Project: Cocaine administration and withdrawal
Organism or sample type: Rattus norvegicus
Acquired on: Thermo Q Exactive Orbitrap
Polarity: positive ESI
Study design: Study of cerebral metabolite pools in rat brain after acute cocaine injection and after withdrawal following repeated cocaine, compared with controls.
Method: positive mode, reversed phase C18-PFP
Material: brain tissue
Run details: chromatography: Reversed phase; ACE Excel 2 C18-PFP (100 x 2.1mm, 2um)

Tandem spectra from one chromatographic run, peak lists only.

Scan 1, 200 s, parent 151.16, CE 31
m/e,Abund
107.19,6
109.17,4
122.10,2
123.13,100
124.10,34
132.07,2
133.21,4

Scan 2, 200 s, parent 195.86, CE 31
m/e,Abund
89.09,2
133.15,2
135.19,1
136.11,1
137.08,2
138.21,3
139.16,1
149.12,2
150.12,1
151.13,3
153.08,2
154.13,5
163.91,100
167.14,2
168.08,2
177.08,8
178.06,9
179.10,3
181.75,1

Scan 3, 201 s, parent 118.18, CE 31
m/e,Abund
72.09,100
90.15,1
100.13,4
101.18,1

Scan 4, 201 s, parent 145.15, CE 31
m/e,Abund
85.13,100
86.13,7
99.14,3
103.12,5
127.07,49

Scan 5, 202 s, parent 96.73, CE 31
m/e,Abund
55.12,20
69.10,100
79.13,34
97.01,5

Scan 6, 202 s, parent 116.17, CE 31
m/e,Abund
58.18,1
70.09,100
71.08,1
83.99,8
88.07,1
97.07,1
98.15,1
116.11,2

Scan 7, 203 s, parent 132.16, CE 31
m/e,Abund
86.13,100
113.03,1

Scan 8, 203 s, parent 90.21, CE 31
m/e,Abund
58.44,2
59.19,1
61.57,13
62.21,12
72.07,100
73.21,10
90.21,1

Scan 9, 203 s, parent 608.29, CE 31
m/e,Abund
177.10,1
221.19,1
265.06,2
309.10,2
353.17,2
397.11,3
485.03,1
503.38,2
547.27,2
573.16,1
589.40,2
590.30,14
591.24,100

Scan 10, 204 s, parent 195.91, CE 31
m/e,Abund
89.10,1
133.08,2
135.17,1
137.09,2
138.16,2
139.14,1
149.11,2
150.16,1
151.10,2
153.07,1
154.10,3
163.91,100
167.19,1
168.15,2
177.08,5
178.07,7
179.05,3
181.86,1

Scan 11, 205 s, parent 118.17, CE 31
m/e,Abund
71.26,4
72.12,100
90.16,1
100.08,5
101.13,1
118.15,1

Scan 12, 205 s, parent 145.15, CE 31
m/e,Abund
85.14,100
86.09,5
99.08,2
103.08,4
127.06,37

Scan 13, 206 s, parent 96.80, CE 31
m/e,Abund
55.07,39
68.35,13
69.18,100
79.23,64
97.06,18

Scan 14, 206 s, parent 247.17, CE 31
m/e,Abund
144.11,100
161.17,2
185.09,4
186.12,3
203.12,24
218.10,1
228.37,1
229.13,13

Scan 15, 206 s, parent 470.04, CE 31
m/e,Abund
313.22,2
384.44,2
385.42,1
396.12,100
397.18,17
398.24,1
411.36,2
413.41,1
423.13,18
424.21,5
425.40,2
437.05,2
439.25,1
441.11,3
442.41,2
443.08,2
451.19,7
452.18,22
453.17,5
454.35,2
456.68,2
461.01,3

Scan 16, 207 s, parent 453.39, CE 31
m/e,Abund
209.17,11
210.29,4
226.22,5
227.25,1
336.12,8
337.35,2
343.30,1
417.26,2
435.36,100
436.35,28

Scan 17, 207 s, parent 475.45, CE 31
m/e,Abund
348.31,1
365.41,2
376.36,1
429.03,1
431.43,4
432.47,1
439.33,2
444.34,1
446.25,1
451.53,1
457.36,61
458.38,18
459.44,1
465.99,2
473.28,1
475.39,100

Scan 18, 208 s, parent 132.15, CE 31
m/e,Abund
86.25,100
113.07,2

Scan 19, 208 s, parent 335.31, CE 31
m/e,Abund
306.23,2
316.24,1
318.13,50
318.79,2
326.59,100

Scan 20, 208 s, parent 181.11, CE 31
m/e,Abund
133.12,56
134.16,100
135.12,31
136.13,4
149.02,6
160.97,2
162.01,4
163.05,6
164.17,2

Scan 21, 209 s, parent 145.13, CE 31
m/e,Abund
85.13,100
86.09,6
98.13,1
99.06,4
103.18,5
127.12,53

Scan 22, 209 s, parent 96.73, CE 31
m/e,Abund
55.18,14
69.19,91
79.13,100

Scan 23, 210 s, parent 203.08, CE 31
m/e,Abund
67.21,3
127.74,3
131.12,2
142.02,3
143.15,2
144.16,2
145.27,2
153.09,2
156.21,27
156.96,4
159.15,100
160.16,6
161.15,3
165.54,3
167.22,4
168.07,3
174.22,4
175.23,5
184.15,22
185.12,38
186.15,6
202.84,2

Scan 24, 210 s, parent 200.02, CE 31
m/e,Abund
74.13,8
100.15,4
111.19,5
114.17,4
124.12,3
125.04,6
126.19,3
139.17,2
152.22,2
153.23,5
154.07,66
155.29,2
156.04,2
157.22,4
167.10,12
168.02,5
169.18,6
171.15,7
172.19,4
181.21,29
182.14,100
183.19,34

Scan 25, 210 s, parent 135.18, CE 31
m/e,Abund
89.10,100
93.21,2
107.06,4
108.11,1
118.21,1
135.17,28

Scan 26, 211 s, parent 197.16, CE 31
m/e,Abund
70.26,2
124.06,100
133.35,3
135.95,4
137.23,2
138.15,3
150.30,3
151.25,7
152.15,13
154.17,5
163.09,9
164.17,15
165.09,10
166.15,6
168.10,17
169.22,7
170.19,7
171.33,2
178.14,25
179.11,25
180.10,25
181.18,3

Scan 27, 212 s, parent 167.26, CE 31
m/e,Abund
96.95,5
105.17,5
107.16,25
109.18,5
120.13,75
121.19,48
123.12,18
124.20,3
125.15,14
131.12,4
133.17,7
134.24,23
134.98,100
136.10,5
137.08,3
138.11,10
138.98,17
148.30,9
149.09,50
150.12,15
152.96,5
158.88,2

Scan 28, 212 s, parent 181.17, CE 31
m/e,Abund
132.12,5
133.15,61
134.15,100
135.10,26
136.09,2
149.05,3
161.00,2
162.01,3
163.12,1

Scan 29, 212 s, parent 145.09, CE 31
m/e,Abund
85.12,100
86.10,5
99.14,3
103.22,4
127.04,45

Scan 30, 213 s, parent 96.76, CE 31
m/e,Abund
55.11,33
67.16,4
69.09,100
79.09,37
96.42,15
97.13,3
